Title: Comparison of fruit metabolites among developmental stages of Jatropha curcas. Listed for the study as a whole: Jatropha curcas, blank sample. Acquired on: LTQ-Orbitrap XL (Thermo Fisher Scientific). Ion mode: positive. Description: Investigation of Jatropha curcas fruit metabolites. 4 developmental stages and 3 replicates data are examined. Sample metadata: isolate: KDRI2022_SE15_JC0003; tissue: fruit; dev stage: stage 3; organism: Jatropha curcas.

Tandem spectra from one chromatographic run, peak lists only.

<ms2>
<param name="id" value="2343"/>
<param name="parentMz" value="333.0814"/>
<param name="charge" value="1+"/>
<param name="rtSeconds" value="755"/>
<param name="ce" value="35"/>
<mz_array>127.0656 153.0545 162.9729 171.1140 195.1216 314.9148</mz_array>
<intensity_array>27 22 10 999 13 141</intensity_array>
</ms2>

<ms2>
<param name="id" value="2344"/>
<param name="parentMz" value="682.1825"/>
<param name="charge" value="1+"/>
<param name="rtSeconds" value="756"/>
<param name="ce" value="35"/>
<mz_array>315.0103 324.8826 332.1696 332.9500 349.7779 494.0460 494.7930 500.7664 510.5880 511.3714 512.0634 518.8146 519.8515 662.3138 663.7062 664.4276 665.1368 666.6827</mz_array>
<intensity_array>76 18 70 347 999 34 31 11 17 16 15 22 12 23 109 78 16 24</intensity_array>
</ms2>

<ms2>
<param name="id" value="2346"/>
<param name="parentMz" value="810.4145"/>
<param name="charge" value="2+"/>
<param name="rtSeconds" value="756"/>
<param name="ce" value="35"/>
<mz_array>308.2885 538.3258 666.0978 680.0575 680.9753 722.5909 727.6221 736.3799 737.0120 787.8316 788.4484 793.2796 794.0255 801.3720 801.9854 994.3896 1065.3617 1066.4841 1164.5078 1165.4921 1221.5348 1222.5532</mz_array>
<intensity_array>58 41 221 953 71 198 43 999 654 140 158 79 49 81 587 73 146 94 349 152 154 74</intensity_array>
</ms2>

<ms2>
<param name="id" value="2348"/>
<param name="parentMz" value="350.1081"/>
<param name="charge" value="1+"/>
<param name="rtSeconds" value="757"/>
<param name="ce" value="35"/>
<mz_array>171.1177 180.1307 315.1327 332.0668 332.8151</mz_array>
<intensity_array>117 34 23 133 999</intensity_array>
</ms2>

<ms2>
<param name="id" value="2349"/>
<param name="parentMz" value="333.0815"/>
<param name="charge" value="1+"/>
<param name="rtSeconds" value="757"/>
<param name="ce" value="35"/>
<mz_array>127.1444 153.0878 162.9445 171.0149 195.0439 314.9095</mz_array>
<intensity_array>27 20 11 999 14 147</intensity_array>
</ms2>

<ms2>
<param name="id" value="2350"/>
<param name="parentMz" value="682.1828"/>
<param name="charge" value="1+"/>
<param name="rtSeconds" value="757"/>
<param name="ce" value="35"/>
<mz_array>315.0334 325.0840 332.0851 332.9334 348.8444 349.7676 493.7188 511.0529 511.9476 518.5839 519.4775 520.0916 591.2112 608.4415 662.2709 663.4095 664.2192</mz_array>
<intensity_array>70 31 81 523 55 999 37 18 12 22 12 12 13 20 18 40 171</intensity_array>
</ms2>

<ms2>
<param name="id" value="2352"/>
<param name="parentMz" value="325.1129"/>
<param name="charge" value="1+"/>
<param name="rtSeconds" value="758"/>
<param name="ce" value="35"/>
<mz_array>97.0923 109.0945 127.1183 144.9265 162.8848 246.9319 253.1537 258.8778 270.9924 282.2289 287.3157 288.1192 288.9562 307.1219</mz_array>
<intensity_array>68 57 185 443 999 16 33 12 408 11 14 57 422 53</intensity_array>
</ms2>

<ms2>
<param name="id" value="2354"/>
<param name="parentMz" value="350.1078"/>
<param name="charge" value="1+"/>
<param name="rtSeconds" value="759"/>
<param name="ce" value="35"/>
<mz_array>171.1037 180.1105 315.0991 332.2401 332.8765</mz_array>
<intensity_array>136 41 25 310 999</intensity_array>
</ms2>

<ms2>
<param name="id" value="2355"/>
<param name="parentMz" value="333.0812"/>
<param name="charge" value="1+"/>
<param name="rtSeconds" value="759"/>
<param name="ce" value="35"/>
<mz_array>127.1051 153.0329 171.0909 195.0247 314.9671</mz_array>
<intensity_array>26 20 999 12 130</intensity_array>
</ms2>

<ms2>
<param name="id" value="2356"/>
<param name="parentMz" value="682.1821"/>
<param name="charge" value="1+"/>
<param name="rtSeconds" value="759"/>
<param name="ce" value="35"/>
<mz_array>315.1125 324.7409 332.0173 332.8853 348.0532 349.2778 349.9382 492.3163 493.7549 494.5817 501.9088 509.1779 510.1788 511.1860 512.0549 518.7242 609.3531 661.9107 662.5933 663.5668 664.3585 666.6791</mz_array>
<intensity_array>82 35 101 555 11 320 999 21 50 119 14 11 23 36 16 17 14 16 14 99 233 57</intensity_array>
</ms2>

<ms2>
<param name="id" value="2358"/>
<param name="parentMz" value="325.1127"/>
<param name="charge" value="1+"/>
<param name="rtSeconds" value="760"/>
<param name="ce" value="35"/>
<mz_array>97.0522 108.9883 127.0541 143.8419 144.9449 162.9454 247.1033 253.0084 271.0176 288.1185 288.8539 297.3153 306.9985</mz_array>
<intensity_array>60 48 175 16 485 999 13 40 405 47 392 17 87</intensity_array>
</ms2>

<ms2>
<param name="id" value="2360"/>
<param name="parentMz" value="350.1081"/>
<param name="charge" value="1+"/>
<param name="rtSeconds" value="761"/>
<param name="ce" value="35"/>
<mz_array>171.0640 180.1083 315.0677 332.1495 332.8347</mz_array>
<intensity_array>131 40 29 195 999</intensity_array>
</ms2>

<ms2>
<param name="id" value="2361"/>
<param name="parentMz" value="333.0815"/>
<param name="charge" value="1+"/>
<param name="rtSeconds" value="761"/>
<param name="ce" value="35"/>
<mz_array>127.0369 153.1101 162.9823 171.0639 195.0810 314.9751</mz_array>
<intensity_array>26 20 11 999 13 141</intensity_array>
</ms2>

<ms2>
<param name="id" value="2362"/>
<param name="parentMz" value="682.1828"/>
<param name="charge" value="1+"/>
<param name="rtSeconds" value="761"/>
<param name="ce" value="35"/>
<mz_array>315.1990 324.8261 332.2092 332.8422 349.2603 349.9585 492.7963 493.9177 494.7047 501.7858 502.6018 509.2367 510.4021 511.9691 519.0095 520.0550 620.3230 662.2421 663.5223 664.1771 666.7037</mz_array>
<intensity_array>63 32 96 563 273 999 15 75 74 31 13 18 23 26 15 10 14 33 105 115 44</intensity_array>
</ms2>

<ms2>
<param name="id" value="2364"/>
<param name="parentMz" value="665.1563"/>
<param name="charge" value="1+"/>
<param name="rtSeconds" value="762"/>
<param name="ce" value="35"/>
<mz_array>314.7833 325.1618 332.2585 332.9198 339.2091 481.2737 495.3072 496.6889 503.3344 551.4174 565.0605 600.2181 605.0701 607.7026 608.4097 610.7886 647.0251</mz_array>
<intensity_array>110 267 150 275 43 113 135 148 399 184 104 51 161 104 155 999 135</intensity_array>
</ms2>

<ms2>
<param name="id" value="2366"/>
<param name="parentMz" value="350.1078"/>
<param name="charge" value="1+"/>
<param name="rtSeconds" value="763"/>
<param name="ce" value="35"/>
<mz_array>171.0482 180.1570 315.1659 332.2963 332.9980</mz_array>
<intensity_array>166 37 33 420 999</intensity_array>
</ms2>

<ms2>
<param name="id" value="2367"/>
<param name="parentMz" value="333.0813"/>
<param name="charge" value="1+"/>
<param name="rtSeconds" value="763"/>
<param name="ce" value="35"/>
<mz_array>127.0631 152.9628 171.0459 195.1057 314.9139</mz_array>
<intensity_array>25 19 999 11 115</intensity_array>
</ms2>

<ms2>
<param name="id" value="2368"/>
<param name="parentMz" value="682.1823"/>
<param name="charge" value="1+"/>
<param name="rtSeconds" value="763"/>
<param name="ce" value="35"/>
<mz_array>315.0432 325.0906 331.2198 332.3245 332.9301 349.2181 349.9738 492.9539 494.1003 494.8495 501.4402 509.5398 510.2431 511.0975 512.0516 518.6596 519.3891 662.3167 663.4070 664.0237 664.7460 666.4098</mz_array>
<intensity_array>71 18 23 124 407 245 999 17 121 42 23 19 25 59 25 33 18 45 49 121 74 30</intensity_array>
</ms2>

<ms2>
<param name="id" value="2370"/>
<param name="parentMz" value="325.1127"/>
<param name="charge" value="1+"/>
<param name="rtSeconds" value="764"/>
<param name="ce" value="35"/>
<mz_array>97.1135 108.9860 127.0422 144.9330 161.1668 162.8845 241.1909 246.8773 252.9942 270.8634 287.9330 288.8068 306.2585 307.0444</mz_array>
<intensity_array>59 67 190 472 10 999 13 12 33 428 50 401 15 52</intensity_array>
</ms2>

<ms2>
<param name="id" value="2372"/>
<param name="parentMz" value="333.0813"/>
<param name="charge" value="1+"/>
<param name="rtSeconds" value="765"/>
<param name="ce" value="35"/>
<mz_array>127.1204 153.0142 163.0821 171.0523 195.0093 314.9810</mz_array>
<intensity_array>28 20 10 999 15 148</intensity_array>
</ms2>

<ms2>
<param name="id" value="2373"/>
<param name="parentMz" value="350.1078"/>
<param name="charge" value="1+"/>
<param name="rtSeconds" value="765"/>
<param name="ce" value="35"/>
<mz_array>171.1465 180.0144 314.9526 332.0868 332.8435</mz_array>
<intensity_array>126 38 29 138 999</intensity_array>
</ms2>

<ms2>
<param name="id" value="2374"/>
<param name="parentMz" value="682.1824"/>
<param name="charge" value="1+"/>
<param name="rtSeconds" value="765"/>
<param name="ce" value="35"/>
<mz_array>315.0184 324.3967 325.0137 332.1268 332.8461 349.3003 350.0195 494.4937 501.2967 502.1176 509.3825 510.3150 511.1685 518.5889 519.6688 661.8843 662.8659 664.0213 664.7809 666.5374</mz_array>
<intensity_array>88 16 20 60 666 340 999 73 27 13 42 36 35 59 11 13 53 195 54 23</intensity_array>
</ms2>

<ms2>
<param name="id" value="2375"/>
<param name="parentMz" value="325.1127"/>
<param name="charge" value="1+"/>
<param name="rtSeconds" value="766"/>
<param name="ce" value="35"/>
<mz_array>97.0242 109.0750 126.9826 144.9477 162.8740 246.9107 253.0021 258.9480 270.8891 281.9877 288.7709 306.2566 306.9498</mz_array>
<intensity_array>58 60 190 469 999 10 38 17 427 28 436 14 35</intensity_array>
</ms2>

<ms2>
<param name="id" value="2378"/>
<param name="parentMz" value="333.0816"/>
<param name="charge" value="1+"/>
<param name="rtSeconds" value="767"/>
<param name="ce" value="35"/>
<mz_array>127.0319 153.1099 163.0084 171.0596 194.9978 314.9618</mz_array>
<intensity_array>29 21 13 999 15 154</intensity_array>
</ms2>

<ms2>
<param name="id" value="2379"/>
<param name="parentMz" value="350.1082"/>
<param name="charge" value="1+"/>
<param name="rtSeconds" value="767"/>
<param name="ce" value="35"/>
<mz_array>171.1278 180.1734 315.1601 331.9780 332.7780</mz_array>
<intensity_array>123 30 17 126 999</intensity_array>
</ms2>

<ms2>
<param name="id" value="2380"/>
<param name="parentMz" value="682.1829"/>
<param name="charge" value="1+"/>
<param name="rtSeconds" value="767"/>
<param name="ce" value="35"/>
<mz_array>315.0524 325.0162 331.9064 332.7560 349.7387 493.6946 494.5671 501.2082 502.0529 510.0834 510.9431 511.9866 662.2835 663.4638 664.2246</mz_array>
<intensity_array>51 37 45 500 999 31 66 14 12 14 28 16 12 69 105</intensity_array>
</ms2>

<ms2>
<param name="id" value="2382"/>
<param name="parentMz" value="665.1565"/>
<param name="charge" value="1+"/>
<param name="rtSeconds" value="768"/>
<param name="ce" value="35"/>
<mz_array>273.0150 283.1509 315.1120 325.2015 332.9015 340.1536 451.1081 472.3209 476.8365 494.5493 554.4390 605.0321 605.9352 607.7353 608.3874 609.7141 610.8151 619.0661 632.5101 637.4389 646.3201 647.2498</mz_array>
<intensity_array>21 37 30 25 43 46 21 37 23 46 136 128 31 194 41 32 999 103 101 87 50 77</intensity_array>
</ms2>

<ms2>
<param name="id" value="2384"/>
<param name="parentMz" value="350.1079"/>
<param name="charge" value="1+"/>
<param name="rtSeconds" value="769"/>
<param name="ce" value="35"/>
<mz_array>171.0261 180.0799 314.9938 331.1137 332.1721 332.8593</mz_array>
<intensity_array>127 36 29 20 156 999</intensity_array>
</ms2>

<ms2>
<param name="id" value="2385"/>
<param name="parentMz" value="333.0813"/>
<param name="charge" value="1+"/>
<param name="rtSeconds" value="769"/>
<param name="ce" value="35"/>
<mz_array>127.0592 153.0753 163.0415 171.0553 195.0172 315.1588</mz_array>
<intensity_array>23 22 10 999 11 111</intensity_array>
</ms2>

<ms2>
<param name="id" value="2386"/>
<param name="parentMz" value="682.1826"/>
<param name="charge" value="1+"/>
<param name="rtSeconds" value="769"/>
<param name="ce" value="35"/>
<mz_array>314.9737 324.6534 325.2535 332.6979 349.4001 350.0255 493.3748 494.4108 495.1736 501.6823 502.4916 511.1281 512.0712 518.2812 518.9876 621.4434 662.3129 663.2966 664.0032 664.7332 666.3304 667.0075</mz_array>
<intensity_array>162 28 48 592 466 999 51 115 17 16 18 15 25 19 23 21 18 76 163 34 74 32</intensity_array>
</ms2>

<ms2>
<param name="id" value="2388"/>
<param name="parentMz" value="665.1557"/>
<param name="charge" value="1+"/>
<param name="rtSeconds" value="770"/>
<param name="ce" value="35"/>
<mz_array>314.9657 315.9969 332.7609 359.4358 371.0522 417.3182 495.0160 502.9767 534.0197 551.0938 553.9000 599.5000 604.7368 605.5359 608.4531 610.7794 611.4900 619.4092 622.2403 642.6516 652.5685 653.4479</mz_array>
<intensity_array>23 45 38 24 42 53 25 30 32 21 267 65 247 59 18 999 92 63 27 56 96 21</intensity_array>
</ms2>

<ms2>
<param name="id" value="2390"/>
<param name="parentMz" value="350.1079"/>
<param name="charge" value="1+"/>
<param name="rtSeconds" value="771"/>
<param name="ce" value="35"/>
<mz_array>171.0496 180.0966 315.1718 332.1092 332.8480</mz_array>
<intensity_array>132 32 21 231 999</intensity_array>
</ms2>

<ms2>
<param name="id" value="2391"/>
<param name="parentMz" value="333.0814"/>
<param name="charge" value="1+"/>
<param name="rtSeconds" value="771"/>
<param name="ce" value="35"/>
<mz_array>127.0916 153.0569 163.0342 171.0169 195.1001 314.9701</mz_array>
<intensity_array>28 19 12 999 12 143</intensity_array>
</ms2>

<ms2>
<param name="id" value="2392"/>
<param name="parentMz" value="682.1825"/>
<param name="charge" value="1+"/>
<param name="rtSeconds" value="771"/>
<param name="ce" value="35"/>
<mz_array>315.0009 324.8699 331.0914 332.0612 332.9155 349.3611 349.9924 493.0966 493.9263 501.9559 510.8243 518.9815 603.4052 608.2672 621.9089 634.9644 636.6352 658.5994 662.0444 663.2701 664.1907 666.4500</mz_array>
<intensity_array>128 25 24 84 470 418 999 35 30 31 21 28 37 21 33 58 33 56 40 121 205 186</intensity_array>
</ms2>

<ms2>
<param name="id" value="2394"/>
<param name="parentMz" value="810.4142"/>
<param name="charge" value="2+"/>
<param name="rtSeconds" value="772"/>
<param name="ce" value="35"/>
<mz_array>308.1039 456.1910 538.2751 666.0634 679.8446 680.5312 722.6108 727.6609 736.3827 737.0082 788.0674 789.0385 793.5954 801.7944 802.4974 994.3000 1065.4767 1066.5060 1164.4490 1165.4517 1221.4474 1222.4893</mz_array>
<intensity_array>48 32 36 225 522 328 211 40 999 662 235 47 96 460 131 68 134 65 349 181 125 82</intensity_array>
</ms2>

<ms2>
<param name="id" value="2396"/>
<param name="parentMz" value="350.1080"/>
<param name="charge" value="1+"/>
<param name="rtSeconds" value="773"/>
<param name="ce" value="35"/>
<mz_array>171.0282 180.1232 315.0283 332.2473 332.8568</mz_array>
<intensity_array>148 42 38 344 999</intensity_array>
</ms2>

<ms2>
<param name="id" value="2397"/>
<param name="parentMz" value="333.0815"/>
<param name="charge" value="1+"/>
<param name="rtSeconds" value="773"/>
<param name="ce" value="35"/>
<mz_array>127.0600 153.0994 171.0797 195.0326 314.9996</mz_array>
<intensity_array>23 18 999 12 139</intensity_array>
</ms2>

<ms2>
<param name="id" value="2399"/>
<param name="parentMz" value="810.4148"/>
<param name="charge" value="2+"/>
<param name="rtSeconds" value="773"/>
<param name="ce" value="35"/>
<mz_array>666.0417 667.0609 679.8175 680.5879 722.6002 723.6072 727.6533 736.5247 737.5505 787.8388 788.5750 793.0977 794.0523 801.7002 994.3616 1065.3759 1066.4442 1164.4373 1165.4717 1166.4729 1221.5231 1222.5120</mz_array>
<intensity_array>123 28 296 270 130 28 41 999 193 81 74 52 37 107 50 86 48 180 106 47 82 48</intensity_array>
</ms2>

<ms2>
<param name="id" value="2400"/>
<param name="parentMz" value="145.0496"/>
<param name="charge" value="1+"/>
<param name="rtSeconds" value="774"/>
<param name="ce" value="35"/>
<mz_array>71.0218 74.9826 85.0015 97.0853 99.0246 104.0114 109.1149 117.1123 127.0195</mz_array>
<intensity_array>13 68 67 42 302 28 11 23 999</intensity_array>
</ms2>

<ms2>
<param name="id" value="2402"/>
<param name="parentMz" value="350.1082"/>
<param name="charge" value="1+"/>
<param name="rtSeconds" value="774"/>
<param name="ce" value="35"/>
<mz_array>171.1726 180.1421 314.9868 332.2131 332.8647</mz_array>
<intensity_array>143 34 47 306 999</intensity_array>
</ms2>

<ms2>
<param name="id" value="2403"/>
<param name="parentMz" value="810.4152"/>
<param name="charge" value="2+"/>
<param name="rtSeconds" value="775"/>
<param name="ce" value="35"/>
<mz_array>665.7446 666.6456 679.7658 680.5274 722.6326 723.6392 728.1335 736.5408 737.5211 787.8753 788.5508 792.6872 793.5491 801.2939 801.9645 1065.4679 1066.4966 1164.4421 1165.4568 1166.4995 1221.4651 1222.5391</mz_array>
<intensity_array>67 71 266 296 129 31 36 999 182 102 98 29 74 27 117 73 43 183 111 43 69 51</intensity_array>
</ms2>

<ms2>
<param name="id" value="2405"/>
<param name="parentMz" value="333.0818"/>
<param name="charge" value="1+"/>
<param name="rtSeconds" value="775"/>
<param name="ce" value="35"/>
<mz_array>127.1446 153.0215 171.0261 195.1346 314.9134</mz_array>
<intensity_array>26 18 999 11 145</intensity_array>
</ms2>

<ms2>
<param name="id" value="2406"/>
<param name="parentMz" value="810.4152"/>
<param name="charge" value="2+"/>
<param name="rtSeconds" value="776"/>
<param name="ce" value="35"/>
<mz_array>666.0764 666.9665 680.1408 681.0099 722.7731 728.0746 736.6986 737.4797 787.8352 788.6771 793.9672 801.7792 802.4824 994.4192 995.4761 1065.4380 1066.4282 1164.4476 1165.4724 1166.4701 1221.4391 1222.4783</mz_array>
<intensity_array>137 42 554 124 145 64 999 275 44 164 38 246 388 44 38 84 87 166 190 65 67 84</intensity_array>
</ms2>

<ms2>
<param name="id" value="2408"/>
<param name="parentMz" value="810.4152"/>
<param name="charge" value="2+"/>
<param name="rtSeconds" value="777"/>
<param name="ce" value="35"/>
<mz_array>665.8384 666.5416 680.0618 681.0167 722.6275 723.6231 727.6478 736.5679 737.5468 787.9149 788.6471 793.0457 793.9450 801.7147 994.4355 1065.4136 1066.5220 1164.5037 1165.4857 1166.5223 1221.5122 1222.5132</mz_array>
<intensity_array>100 63 536 103 140 40 35 999 200 117 77 54 44 145 42 66 41 175 108 41 69 55</intensity_array>
</ms2>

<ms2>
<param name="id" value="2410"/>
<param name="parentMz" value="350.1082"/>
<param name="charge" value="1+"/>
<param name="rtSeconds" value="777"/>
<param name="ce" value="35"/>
<mz_array>171.0386 180.1319 315.1382 332.1004 332.8229</mz_array>
<intensity_array>135 33 54 238 999</intensity_array>
</ms2>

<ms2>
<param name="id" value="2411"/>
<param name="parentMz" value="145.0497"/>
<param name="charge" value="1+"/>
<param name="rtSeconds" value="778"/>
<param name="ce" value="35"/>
<mz_array>69.0231 71.0068 75.0898 84.9814 97.0203 98.9944 100.1113 102.0022 102.9967 104.0795 109.0666 117.1028 122.9707 126.9644 128.0280</mz_array>
<intensity_array>13 19 42 110 66 317 17 17 14 28 23 20 11 999 28</intensity_array>
</ms2>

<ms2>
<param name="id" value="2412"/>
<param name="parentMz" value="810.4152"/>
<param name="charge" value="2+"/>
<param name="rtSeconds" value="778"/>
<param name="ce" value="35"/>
<mz_array>308.0800 665.8355 666.4874 679.8388 680.4821 722.7585 723.4229 736.7180 737.4677 788.2897 789.0750 794.0106 801.8036 802.5291 995.3607 1065.4409 1066.5142 1164.4364 1165.4498 1166.6161 1221.5331 1222.5083</mz_array>
<intensity_array>39 43 165 209 485 165 59 999 307 116 58 52 207 415 40 76 83 157 216 71 67 97</intensity_array>
</ms2>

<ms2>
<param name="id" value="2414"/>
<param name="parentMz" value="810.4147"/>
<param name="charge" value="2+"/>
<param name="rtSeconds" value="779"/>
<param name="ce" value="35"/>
<mz_array>666.0693 679.9101 680.5623 681.6022 722.3792 723.1472 727.7599 736.3259 736.9681 737.5717 788.1663 793.2073 801.5305 802.1523 994.4453 1065.4249 1066.5231 1164.4442 1165.5167 1166.5129 1221.4763 1222.5273</mz_array>
<intensity_array>185 497 461 70 165 120 69 999 699 330 263 124 89 195 89 141 68 295 217 70 127 109</intensity_array>
</ms2>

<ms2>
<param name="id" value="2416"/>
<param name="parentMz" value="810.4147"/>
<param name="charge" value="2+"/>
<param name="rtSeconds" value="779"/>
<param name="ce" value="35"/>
<mz_array>666.0716 679.8105 680.5063 681.5941 722.3538 723.1592 736.3073 737.0810 787.8642 788.5591 793.1938 794.1776 801.4060 802.0222 994.4094 1065.4825 1066.4263 1164.4235 1165.4866 1166.5146 1221.4324 1222.5133</mz_array>
<intensity_array>183 417 449 66 103 106 794 999 140 135 88 62 91 372 62 135 64 280 191 58 107 77</intensity_array>
</ms2>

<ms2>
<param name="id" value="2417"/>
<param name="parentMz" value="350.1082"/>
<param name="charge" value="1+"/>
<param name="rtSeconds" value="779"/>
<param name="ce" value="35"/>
<mz_array>170.9936 180.1736 302.9887 315.0235 331.1275 332.1653 332.8904</mz_array>
<intensity_array>114 27 17 76 47 173 999</intensity_array>
</ms2>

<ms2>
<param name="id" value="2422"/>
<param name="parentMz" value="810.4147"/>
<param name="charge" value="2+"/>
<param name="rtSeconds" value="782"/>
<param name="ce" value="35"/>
<mz_array>665.7925 666.5534 680.0653 681.0470 722.5663 723.4734 727.6690 736.3380 737.0562 738.0198 787.8386 788.5534 794.0977 801.9269 994.3093 1065.4636 1066.4368 1164.4100 1165.4596 1166.5510 1221.5255 1222.4557</mz_array>
<intensity_array>74 137 813 153 207 57 62 999 914 113 107 170 70 492 63 127 78 292 175 85 124 83</intensity_array>
</ms2>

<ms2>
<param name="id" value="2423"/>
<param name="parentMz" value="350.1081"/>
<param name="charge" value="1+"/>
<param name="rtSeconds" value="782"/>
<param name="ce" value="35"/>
<mz_array>170.9953 180.1063 303.9308 315.1252 331.2335 332.7410 341.0189</mz_array>
<intensity_array>141 22 12 95 22 999 12</intensity_array>
</ms2>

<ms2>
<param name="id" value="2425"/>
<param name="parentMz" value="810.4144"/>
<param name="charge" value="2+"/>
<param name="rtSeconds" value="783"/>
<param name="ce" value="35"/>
<mz_array>666.1088 680.0441 681.0632 722.6635 723.4892 727.6636 736.5916 737.5243 788.0950 789.1000 793.1986 794.1016 801.3618 801.9970 994.4756 1065.4221 1066.4385 1164.4253 1165.5293 1166.4380 1221.4946 1222.5350</mz_array>
<intensity_array>110 441 104 131 26 36 999 190 146 45 56 32 31 93 38 75 41 172 104 36 70 52</intensity_array>
</ms2>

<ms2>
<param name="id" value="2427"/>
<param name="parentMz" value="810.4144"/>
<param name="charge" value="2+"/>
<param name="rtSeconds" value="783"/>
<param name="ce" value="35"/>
<mz_array>666.0722 680.0336 681.0483 722.6165 723.5362 727.5992 736.5887 737.5808 788.0346 789.0397 793.2248 794.1458 801.7783 802.5469 994.4836 1065.4368 1066.4528 1164.4651 1165.5327 1166.5056 1221.6060 1222.5957</mz_array>
<intensity_array>112 496 116 116 31 31 999 212 132 57 52 39 279 63 41 97 37 185 114 43 62 42</intensity_array>
</ms2>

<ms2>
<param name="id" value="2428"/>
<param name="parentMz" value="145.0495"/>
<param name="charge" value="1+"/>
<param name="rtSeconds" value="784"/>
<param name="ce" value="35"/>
<mz_array>69.0870 71.0194 75.0225 85.0044 96.9818 98.9967 100.0167 101.9898 102.9386 103.9512 109.0523 114.9537 117.0029 126.9615 127.9648</mz_array>
<intensity_array>14 14 50 116 71 312 17 15 16 36 25 11 21 999 29</intensity_array>
</ms2>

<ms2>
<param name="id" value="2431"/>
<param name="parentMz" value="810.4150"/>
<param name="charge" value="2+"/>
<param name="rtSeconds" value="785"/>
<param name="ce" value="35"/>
<mz_array>308.2094 666.0347 667.0717 679.8126 680.5151 722.4245 723.1483 728.1946 736.5652 737.5699 788.0081 789.1054 793.6125 801.8355 994.3643 1065.3545 1066.4628 1164.4255 1165.4321 1166.5587 1221.4529 1222.5262</mz_array>
<intensity_array>31 131 33 318 310 62 90 40 999 199 155 32 44 158 39 66 51 185 114 44 54 56</intensity_array>
</ms2>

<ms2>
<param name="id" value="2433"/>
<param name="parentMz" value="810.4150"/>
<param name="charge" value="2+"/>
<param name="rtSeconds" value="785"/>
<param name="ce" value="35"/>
<mz_array>665.8001 666.4446 680.0398 681.0214 722.6006 723.5657 736.6136 737.5780 738.3263 788.0663 788.9064 793.5942 801.3467 801.9702 994.4272 995.4628 1065.4342 1066.4419 1164.4900 1165.5536 1221.4745 1222.5173</mz_array>
<intensity_array>59 68 422 114 122 27 999 184 26 145 46 58 56 292 43 26 75 42 197 129 64 49</intensity_array>
</ms2>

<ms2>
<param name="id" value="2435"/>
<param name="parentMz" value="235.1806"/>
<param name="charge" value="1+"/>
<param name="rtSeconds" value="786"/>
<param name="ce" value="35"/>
<mz_array>86.0550 87.0373 151.0794 166.1371 194.8992 218.1633</mz_array>
<intensity_array>999 528 17 157 28 21</intensity_array>
</ms2>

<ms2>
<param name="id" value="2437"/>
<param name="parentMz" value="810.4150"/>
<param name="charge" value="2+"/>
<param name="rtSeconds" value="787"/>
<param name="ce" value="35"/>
<mz_array>308.0873 666.0629 667.0555 680.0295 681.0384 722.3232 722.9735 727.6893 736.3179 737.0162 737.9902 788.1967 793.3055 801.8762 994.4084 1065.4401 1066.4365 1164.4447 1165.4757 1166.4199 1221.4778 1222.5459</mz_array>
<intensity_array>54 214 43 807 157 127 97 68 881 999 75 232 78 254 64 143 70 324 188 58 116 79</intensity_array>
</ms2>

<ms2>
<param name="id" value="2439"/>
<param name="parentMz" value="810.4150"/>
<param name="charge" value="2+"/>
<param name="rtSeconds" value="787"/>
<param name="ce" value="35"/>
<mz_array>666.1133 680.0684 681.0204 722.6722 727.6756 736.5524 737.5320 787.7650 788.4518 789.1249 793.2822 794.0897 801.4335 802.1364 994.4194 1065.3518 1066.4034 1164.4792 1165.4991 1166.4938 1221.5006 1222.5024</mz_array>
<intensity_array>122 471 113 113 34 999 237 74 83 39 40 41 67 275 41 74 60 182 115 50 77 46</intensity_array>
</ms2>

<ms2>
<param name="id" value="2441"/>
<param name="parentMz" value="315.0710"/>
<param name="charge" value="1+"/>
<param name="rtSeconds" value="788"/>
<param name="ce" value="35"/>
<mz_array>97.0393 109.0174 127.0599 144.9860 153.0156 170.9715 237.1338 261.0706 279.0893 297.0274</mz_array>
<intensity_array>21 18 42 28 999 187 15 15 30 225</intensity_array>
</ms2>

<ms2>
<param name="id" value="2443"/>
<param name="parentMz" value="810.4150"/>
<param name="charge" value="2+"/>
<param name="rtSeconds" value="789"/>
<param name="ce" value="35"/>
<mz_array>665.9758 667.0798 680.0181 681.0035 722.6417 728.3611 736.3244 737.0706 788.0649 789.1710 793.1863 794.1367 801.6933 994.4489 1065.3925 1066.3972 1164.4680 1165.4907 1166.5356 1221.4087 1222.5135 1223.5559</mz_array>
<intensity_array>174 72 804 174 225 47 899 999 229 68 93 67 206 78 133 73 295 187 54 113 99 38</intensity_array>
</ms2>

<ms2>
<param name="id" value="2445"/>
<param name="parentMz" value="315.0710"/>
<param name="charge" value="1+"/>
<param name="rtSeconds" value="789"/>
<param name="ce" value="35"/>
<mz_array>97.0884 109.0002 126.9762 145.0312 153.0000 154.0354 171.0502 195.0569 237.0081 261.0679 279.1191 296.9841 298.1483</mz_array>
<intensity_array>16 18 39 20 999 39 178 13 17 20 41 258 13</intensity_array>
</ms2>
